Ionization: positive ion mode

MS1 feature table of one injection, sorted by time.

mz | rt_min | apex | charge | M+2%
407.309 | 16.47 | 2.3e1 | - | -
609.603 | 16.47 | 5.8e1 | - | -
623.608 | 16.47 | 5.4e1 | - | -
560.507 | 16.47 | 5.0e1 | - | -
679.655 | 16.47 | 4.7e1 | - | -
793.553 | 16.47 | 4.6e1 | - | -
563.528 | 16.47 | 4.3e1 | - | -
543.571 | 16.47 | 1.7e1 | - | -
688.651 | 16.48 | 5.3e1 | - | -
704.686 | 16.48 | 5.3e1 | - | -
706.688 | 16.48 | 3.4e1 | - | -
640.572 | 16.48 | 3.3e1 | - | -
573.507 | 16.48 | 3.0e1 | - | -
129.986 | 16.48 | 2.9e1 | - | -
800.784 | 16.48 | 1.2e1 | - | -
664.660 | 16.49 | 6.9e1 | - | -
567.551 | 16.49 | 5.6e1 | - | -
628.574 | 16.49 | 5.3e1 | - | -
700.656 | 16.49 | 3.9e1 | - | -
611.616 | 16.49 | 3.2e1 | - | -
509.470 | 16.49 | 3.1e1 | - | -
570.471 | 16.49 | 2.8e1 | - | -
143.955 | 16.49 | 2.5e1 | - | -
723.714 | 16.49 | 2.2e1 | - | -
468.448 | 16.49 | 2.1e1 | - | -
466.432 | 16.49 | 2.0e1 | - | -
217.105 | 16.49 | 1.2e1 | - | -
600.537 | 16.50 | 5.3e1 | - | -
512.509 | 16.50 | 5.0e1 | - | -
570.586 | 16.50 | 4.6e1 | - | -
498.496 | 16.50 | 4.2e1 | - | -
671.605 | 16.50 | 3.7e1 | - | -
514.527 | 16.50 | 3.3e1 | - | -
527.528 | 16.50 | 2.9e1 | - | -
521.485 | 16.50 | 2.4e1 | - | -
534.498 | 16.51 | 5.0e1 | - | -
663.642 | 16.51 | 4.6e1 | - | -
572.507 | 16.51 | 4.0e1 | - | -
338.340 | 16.51 | 2.6e1 | - | -
531.390 | 16.51 | 2.4e1 | - | -
585.614 | 16.51 | 1.4e1 | - | -
469.922 | 16.52 | 3.5e1 | - | -
734.744 | 16.52 | 3.0e1 | - | -
695.656 | 16.52 | 2.9e1 | - | -
735.766 | 16.52 | 1.6e1 | - | -
593.570 | 16.52 | 6.9e1 | - | -
397.323 | 16.52 | 6.0e1 | - | -
674.652 | 16.52 | 5.3e1 | - | -
469.914 | 16.52 | 2.4e1 | - | -
482.461 | 16.52 | 2.3e1 | - | -
571.491 | 16.52 | 2.1e1 | - | -
697.624 | 16.52 | 1.9e1 | - | -
464.409 | 16.52 | 1.9e1 | - | -
672.626 | 16.53 | 5.2e1 | - | -
617.559 | 16.53 | 5.1e1 | - | -
532.476 | 16.53 | 4.2e1 | - | -
627.560 | 16.53 | 3.3e1 | - | -
585.519 | 16.53 | 2.9e1 | - | -
443.320 | 16.53 | 2.1e1 | - | -
143.957 | 16.53 | 2.0e1 | - | -
666.818 | 16.53 | 1.6e1 | - | -
763.491 | 16.53 | 1.2e1 | - | -
644.606 | 16.54 | 6.6e1 | - | -
434.352 | 16.54 | 1.6e1 | - | -
569.451 | 16.54 | 1.5e1 | - | -
660.620 | 16.55 | 6.2e1 | - | -
642.581 | 16.55 | 5.3e1 | - | -
647.616 | 16.55 | 5.0e1 | - | -
693.694 | 16.55 | 2.2e1 | - | -
507.453 | 16.55 | 2.1e1 | - | -
557.467 | 16.55 | 2.0e1 | - | -
466.417 | 16.55 | 2.0e1 | - | -
107.964 | 16.55 | 1.7e1 | - | -
562.516 | 16.56 | 6.8e1 | - | -
665.661 | 16.56 | 4.1e1 | - | -
313.229 | 16.56 | 2.1e1 | - | -
619.441 | 16.56 | 1.9e1 | - | -
326.878 | 16.56 | 1.9e1 | - | -
652.671 | 16.57 | 6.7e1 | - | -
600.545 | 16.57 | 5.1e1 | - | -
577.535 | 16.57 | 5.1e1 | - | -
615.544 | 16.57 | 4.3e1 | - | -
714.669 | 16.57 | 3.6e1 | - | -
542.556 | 16.57 | 3.5e1 | - | -
441.314 | 16.57 | 1.9e1 | - | -
537.908 | 16.57 | 1.8e1 | - | -
624.629 | 16.57 | 7.1e1 | - | -
702.685 | 16.57 | 4.7e1 | - | -
601.534 | 16.57 | 4.2e1 | - | -
511.496 | 16.57 | 2.7e1 | - | -
521.469 | 16.57 | 2.6e1 | - | -
470.466 | 16.57 | 2.0e1 | - | -
660.629 | 16.58 | 7.1e1 | - | -
591.548 | 16.58 | 6.9e1 | - | -
645.599 | 16.58 | 5.5e1 | - | -
635.620 | 16.58 | 5.4e1 | - | -
498.886 | 16.58 | 3.7e1 | - | -
587.523 | 16.58 | 3.6e1 | - | -
667.683 | 16.58 | 3.3e1 | - | -
712.652 | 16.58 | 3.1e1 | - | -
720.709 | 16.58 | 3.0e1 | - | -
736.754 | 16.58 | 1.8e1 | - | -
548.512 | 16.59 | 6.9e1 | - | -
638.638 | 16.59 | 6.8e1 | - | -
588.540 | 16.59 | 6.7e1 | - | -
664.646 | 16.59 | 6.6e1 | - | -
688.667 | 16.59 | 5.4e1 | - | -
605.560 | 16.59 | 5.3e1 | - | -
649.630 | 16.59 | 5.2e1 | - | -
613.547 | 16.59 | 4.4e1 | - | -
625.644 | 16.59 | 3.5e1 | - | -
513.502 | 16.59 | 2.3e1 | - | -
595.582 | 16.60 | 7.0e1 | - | -
690.668 | 16.60 | 6.1e1 | - | -
658.617 | 16.60 | 5.9e1 | - | -
631.582 | 16.60 | 5.3e1 | - | -
692.696 | 16.60 | 4.9e1 | - | -
498.900 | 16.60 | 4.6e1 | - | -
563.519 | 16.60 | 4.5e1 | - | -
427.309 | 16.60 | 2.4e1 | - | -
906.784 | 16.60 | 1.5e1 | - | -
617.559 | 16.61 | 5.2e1 | - | -
567.561 | 16.61 | 4.8e1 | - | -
520.483 | 16.61 | 4.1e1 | - | -
471.335 | 16.61 | 1.8e1 | - | -
749.509 | 16.61 | 1.2e1 | - | -
698.642 | 16.62 | 4.3e1 | - | -
525.500 | 16.62 | 3.6e1 | - | -
496.482 | 16.62 | 3.5e1 | - | -
663.442 | 16.62 | 2.6e1 | - | -
507.458 | 16.62 | 2.5e1 | - | -
713.642 | 16.62 | 2.0e1 | - | -
581.571 | 16.63 | 7.2e1 | - | -
704.682 | 16.63 | 4.3e1 | - | -
657.600 | 16.63 | 3.5e1 | - | -
477.419 | 16.63 | 1.3e1 | - | -
565.537 | 16.63 | 6.8e1 | - | -
524.504 | 16.63 | 6.8e1 | - | -
603.563 | 16.63 | 4.9e1 | - | -
628.558 | 16.63 | 4.7e1 | - | -
537.503 | 16.63 | 4.0e1 | - | -
469.922 | 16.63 | 3.5e1 | - | -
539.536 | 16.63 | 3.4e1 | - | -
744.711 | 16.63 | 2.5e1 | - | -
731.700 | 16.63 | 2.2e1 | - | -
749.760 | 16.63 | 1.6e1 | - | -
540.539 | 16.64 | 6.5e1 | - | -
362.927 | 16.64 | 5.9e1 | - | -
560.511 | 16.64 | 4.5e1 | - | -
734.757 | 16.64 | 4.1e1 | - | -
566.886 | 16.64 | 3.9e1 | - | -
505.446 | 16.64 | 2.2e1 | - | -
557.574 | 16.64 | 2.1e1 | - | -
478.421 | 16.64 | 1.5e1 | - | -
406.326 | 16.65 | 6.7e1 | - | -
579.556 | 16.65 | 6.1e1 | - | -
661.634 | 16.65 | 5.6e1 | - | -
614.550 | 16.65 | 5.6e1 | - | -
672.638 | 16.65 | 5.3e1 | - | -
485.367 | 16.65 | 5.2e1 | - | -
353.299 | 16.65 | 4.3e1 | - | -
561.504 | 16.65 | 4.1e1 | - | -
625.191 | 16.65 | 1.7e1 | - | -
112.015 | 16.65 | 1.6e1 | - | -
741.849 | 16.65 | 1.6e1 | - | -
644.595 | 16.66 | 6.7e1 | - | -
441.349 | 16.66 | 4.5e1 | - | -
563.532 | 16.66 | 4.2e1 | - | -
556.561 | 16.66 | 3.3e1 | - | -
518.443 | 16.66 | 3.2e1 | - | -
353.294 | 16.66 | 3.0e1 | - | -
685.619 | 16.66 | 2.8e1 | - | -
641.545 | 16.66 | 2.7e1 | - | -
545.480 | 16.66 | 2.4e1 | - | -
710.635 | 16.66 | 2.3e1 | - | -
497.479 | 16.66 | 2.1e1 | - | -
468.443 | 16.66 | 2.1e1 | - | -
530.826 | 16.66 | 1.7e1 | - | -
136.016 | 16.66 | 1.6e1 | - | -
635.611 | 16.67 | 5.3e1 | - | -
615.546 | 16.67 | 4.3e1 | - | -
600.528 | 16.67 | 3.9e1 | - | -
624.187 | 16.67 | 2.4e1 | - | -
575.398 | 16.67 | 1.6e1 | - | -
666.808 | 16.67 | 1.4e1 | - | -
512.502 | 16.68 | 5.7e1 | - | -
589.541 | 16.68 | 4.1e1 | - | -
537.517 | 16.68 | 3.9e1 | - | -
525.507 | 16.68 | 3.5e1 | - | -
484.476 | 16.68 | 3.2e1 | - | -
506.460 | 16.68 | 2.9e1 | - | -
740.676 | 16.68 | 2.1e1 | - | -
553.543 | 16.68 | 4.9e1 | - | -
279.158 | 16.68 | 3.6e1 | - | -
712.648 | 16.68 | 2.7e1 | - | -
341.259 | 16.68 | 1.4e1 | - | -
436.339 | 16.69 | 5.3e1 | - | -
698.656 | 16.69 | 3.9e1 | - | -
682.619 | 16.69 | 3.6e1 | - | -
687.644 | 16.69 | 3.4e1 | - | -
523.496 | 16.69 | 2.6e1 | - | -
555.442 | 16.69 | 1.0e1 | - | -
640.574 | 16.70 | 5.2e1 | - | -
611.179 | 16.70 | 3.8e1 | - | -
689.657 | 16.70 | 3.3e1 | - | -
673.876 | 16.70 | 2.3e1 | - | -
615.133 | 16.70 | 2.3e1 | - | -
537.891 | 16.70 | 1.8e1 | - | -
362.920 | 16.71 | 5.9e1 | - | -
610.176 | 16.71 | 5.8e1 | - | -
647.618 | 16.71 | 4.2e1 | - | -
509.474 | 16.71 | 3.2e1 | - | -
491.434 | 16.71 | 1.9e1 | - | -
313.234 | 16.71 | 1.8e1 | - | -
102.087 | 16.71 | 1.7e1 | - | -
644.604 | 16.72 | 6.6e1 | - | -
593.575 | 16.72 | 6.3e1 | - | -
633.591 | 16.72 | 5.6e1 | - | -
146.978 | 16.72 | 4.8e1 | - | -
584.596 | 16.72 | 3.6e1 | - | -
494.472 | 16.72 | 2.7e1 | - | -
605.892 | 16.72 | 2.3e1 | - | -
607.591 | 16.73 | 6.7e1 | - | -
692.681 | 16.73 | 6.0e1 | - | -
510.496 | 16.73 | 4.8e1 | - | -
674.640 | 16.74 | 6.3e1 | - | -
540.528 | 16.74 | 5.8e1 | - | -
704.684 | 16.74 | 4.8e1 | - | -
716.676 | 16.74 | 4.7e1 | - | -
509.485 | 16.74 | 2.7e1 | - | -
603.553 | 16.74 | 5.6e1 | - | -
565.543 | 16.74 | 5.5e1 | - | -
645.591 | 16.74 | 5.3e1 | - | -
521.475 | 16.74 | 2.6e1 | - | -
170.095 | 16.74 | 1.6e1 | - | -
588.543 | 16.75 | 6.9e1 | - | -
577.531 | 16.75 | 5.3e1 | - | -
520.476 | 16.75 | 4.6e1 | - | -
706.693 | 16.75 | 4.0e1 | - | -
611.610 | 16.75 | 3.6e1 | - | -
702.856 | 16.75 | 3.5e1 | - | -
535.490 | 16.75 | 3.2e1 | - | -
733.694 | 16.75 | 2.5e1 | - | -
541.548 | 16.75 | 2.5e1 | - | -
495.464 | 16.75 | 1.5e1 | - | -
503.414 | 16.75 | 1.3e1 | - | -
662.651 | 16.76 | 6.5e1 | - | -
600.539 | 16.76 | 6.0e1 | - | -
546.492 | 16.76 | 4.2e1 | - | -
702.680 | 16.76 | 4.0e1 | - | -
498.489 | 16.76 | 3.5e1 | - | -
742.692 | 16.76 | 3.0e1 | - | -
877.821 | 16.76 | 1.4e1 | - | -
548.510 | 16.77 | 6.9e1 | - | -
673.631 | 16.77 | 4.2e1 | - | -
675.646 | 16.77 | 3.9e1 | - | -
532.480 | 16.77 | 3.6e1 | - | -
754.707 | 16.77 | 2.3e1 | - | -
511.502 | 16.77 | 2.3e1 | - | -
485.344 | 16.77 | 2.1e1 | - | -
480.446 | 16.77 | 2.0e1 | - | -
197.969 | 16.77 | 1.6e1 | - | -
406.326 | 16.78 | 6.9e1 | - | -
633.600 | 16.78 | 5.9e1 | - | -
663.651 | 16.78 | 4.7e1 | - | -
718.701 | 16.78 | 4.0e1 | - | -
525.495 | 16.78 | 3.6e1 | - | -
714.684 | 16.78 | 3.4e1 | - | -
693.695 | 16.78 | 3.0e1 | - | -
707.668 | 16.78 | 2.7e1 | - | -
838.821 | 16.78 | 2.1e1 | - | -
624.621 | 16.79 | 7.1e1 | - | -
663.637 | 16.79 | 5.9e1 | - | -
534.488 | 16.79 | 5.8e1 | - | -
577.546 | 16.79 | 5.6e1 | - | -
657.590 | 16.79 | 4.6e1 | - | -
583.580 | 16.79 | 4.6e1 | - | -
694.673 | 16.79 | 4.2e1 | - | -
625.507 | 16.79 | 2.3e1 | - | -
492.445 | 16.79 | 2.0e1 | - | -
524.509 | 16.79 | 6.4e1 | - | -
522.488 | 16.79 | 5.6e1 | - | -
661.624 | 16.79 | 5.4e1 | - | -
567.551 | 16.79 | 5.4e1 | - | -
494.463 | 16.79 | 3.1e1 | - | -
537.905 | 16.79 | 2.1e1 | - | -
476.410 | 16.79 | 1.5e1 | - | -
809.839 | 16.79 | 1.5e1 | - | -
676.657 | 16.80 | 7.0e1 | - | -
561.498 | 16.80 | 4.8e1 | - | -
589.537 | 16.80 | 4.7e1 | - | -
720.694 | 16.80 | 4.2e1 | - | -
710.646 | 16.80 | 3.7e1 | - | -
683.617 | 16.80 | 2.7e1 | - | -
499.393 | 16.80 | 1.3e1 | - | -
702.668 | 16.81 | 5.3e1 | - | -
563.515 | 16.81 | 5.2e1 | - | -
673.620 | 16.81 | 4.5e1 | - | -
546.485 | 16.81 | 4.1e1 | - | -
415.266 | 16.81 | 3.0e1 | - | -
407.323 | 16.81 | 2.3e1 | - | -
581.569 | 16.82 | 6.6e1 | - | -
623.618 | 16.82 | 5.8e1 | - | -
670.614 | 16.82 | 4.6e1 | - | -
655.571 | 16.82 | 3.6e1 | - | -
355.269 | 16.82 | 2.1e1 | - | -
326.871 | 16.82 | 1.8e1 | - | -
447.907 | 16.82 | 1.8e1 | - | -
449.372 | 16.82 | 1.5e1 | - | -
526.523 | 16.83 | 6.4e1 | - | -
665.646 | 16.83 | 4.9e1 | - | -
689.663 | 16.83 | 3.7e1 | - | -
502.428 | 16.83 | 1.3e1 | - | -
647.609 | 16.84 | 6.4e1 | - | -
406.320 | 16.84 | 5.4e1 | - | -
508.471 | 16.84 | 4.5e1 | - | -
699.625 | 16.84 | 2.9e1 | - | -
540.539 | 16.85 | 6.7e1 | - | -
565.540 | 16.85 | 5.8e1 | - | -
656.594 | 16.85 | 5.7e1 | - | -
628.561 | 16.85 | 5.5e1 | - | -
577.536 | 16.85 | 5.2e1 | - | -
629.556 | 16.85 | 5.0e1 | - | -
537.505 | 16.85 | 4.4e1 | - | -
129.985 | 16.85 | 3.2e1 | - | -
146.981 | 16.85 | 2.8e1 | - | -
742.704 | 16.85 | 2.5e1 | - | -
186.143 | 16.85 | 2.2e1 | - | -
828.730 | 16.85 | 1.5e1 | - | -
485.475 | 16.85 | 1.2e1 | - | -
652.656 | 16.85 | 6.1e1 | - | -
678.662 | 16.85 | 6.1e1 | - | -
628.578 | 16.85 | 5.4e1 | - | -
575.512 | 16.85 | 4.7e1 | - | -
711.624 | 16.85 | 2.7e1 | - | -
429.306 | 16.85 | 1.7e1 | - | -
603.545 | 16.86 | 5.7e1 | - | -
692.693 | 16.86 | 5.0e1 | - | -
555.558 | 16.86 | 3.3e1 | - | -
528.534 | 16.86 | 3.1e1 | - | -
519.452 | 16.86 | 2.5e1 | - | -
304.974 | 16.86 | 1.4e1 | - | -
607.590 | 16.87 | 6.4e1 | - | -
668.716 | 16.87 | 2.0e1 | - | -
569.468 | 16.87 | 1.1e1 | - | -
938.746 | 16.87 | 1.1e1 | - | -
607.580 | 16.88 | 7.0e1 | - | -
609.594 | 16.88 | 6.0e1 | - | -
546.493 | 16.88 | 5.3e1 | - | -
569.568 | 16.88 | 4.3e1 | - | -
525.510 | 16.88 | 3.2e1 | - | -
906.817 | 16.88 | 1.9e1 | - | -
635.614 | 16.89 | 6.0e1 | - | -
539.527 | 16.89 | 4.3e1 | - | -
545.464 | 16.89 | 2.8e1 | - | -
414.263 | 16.90 | 4.8e1 | - | -
586.518 | 16.90 | 4.6e1 | - | -
766.733 | 16.90 | 1.5e1 | - | -
534.495 | 16.90 | 5.9e1 | - | -
615.549 | 16.90 | 4.8e1 | - | -
613.549 | 16.90 | 4.4e1 | - | -
498.498 | 16.90 | 3.4e1 | - | -
605.882 | 16.90 | 3.3e1 | - | -
146.978 | 16.90 | 3.2e1 | - | -
663.447 | 16.90 | 3.0e1 | - | -
611.512 | 16.90 | 2.7e1 | - | -
511.490 | 16.90 | 2.4e1 | - | -
741.867 | 16.90 | 2.3e1 | - | -
619.587 | 16.91 | 6.4e1 | - | -
553.538 | 16.91 | 4.8e1 | - | -
659.610 | 16.91 | 4.7e1 | - | -
599.515 | 16.91 | 4.3e1 | - | -
657.602 | 16.91 | 4.1e1 | - | -
701.654 | 16.91 | 3.2e1 | - | -
484.489 | 16.91 | 2.5e1 | - | -
774.750 | 16.91 | 2.1e1 | - | -
197.967 | 16.91 | 1.2e1 | - | -
541.117 | 16.92 | 6.3e1 | - | -
548.505 | 16.92 | 5.9e1 | - | -
406.330 | 16.92 | 5.0e1 | - | -
570.580 | 16.92 | 4.6e1 | - | -
469.924 | 16.92 | 3.8e1 | - | -
484.475 | 16.92 | 2.8e1 | - | -
338.343 | 16.92 | 2.3e1 | - | -
550.169 | 16.92 | 2.3e1 | - | -
243.942 | 16.92 | 2.2e1 | - | -
522.496 | 16.93 | 6.0e1 | - | -
115.087 | 16.93 | 5.3e1 | - | -
704.692 | 16.93 | 4.9e1 | - | -
714.684 | 16.93 | 4.2e1 | - | -
742.682 | 16.93 | 2.9e1 | - | -
520.472 | 16.94 | 4.5e1 | - | -
703.670 | 16.94 | 3.0e1 | - | -
111.014 | 16.94 | 1.1e1 | - | -
677.642 | 16.95 | 4.6e1 | - | -
720.724 | 16.95 | 4.0e1 | - | -
506.459 | 16.95 | 3.8e1 | - | -
689.641 | 16.95 | 3.5e1 | - | -
480.440 | 16.95 | 2.4e1 | - | -
504.444 | 16.95 | 2.0e1 | - | -
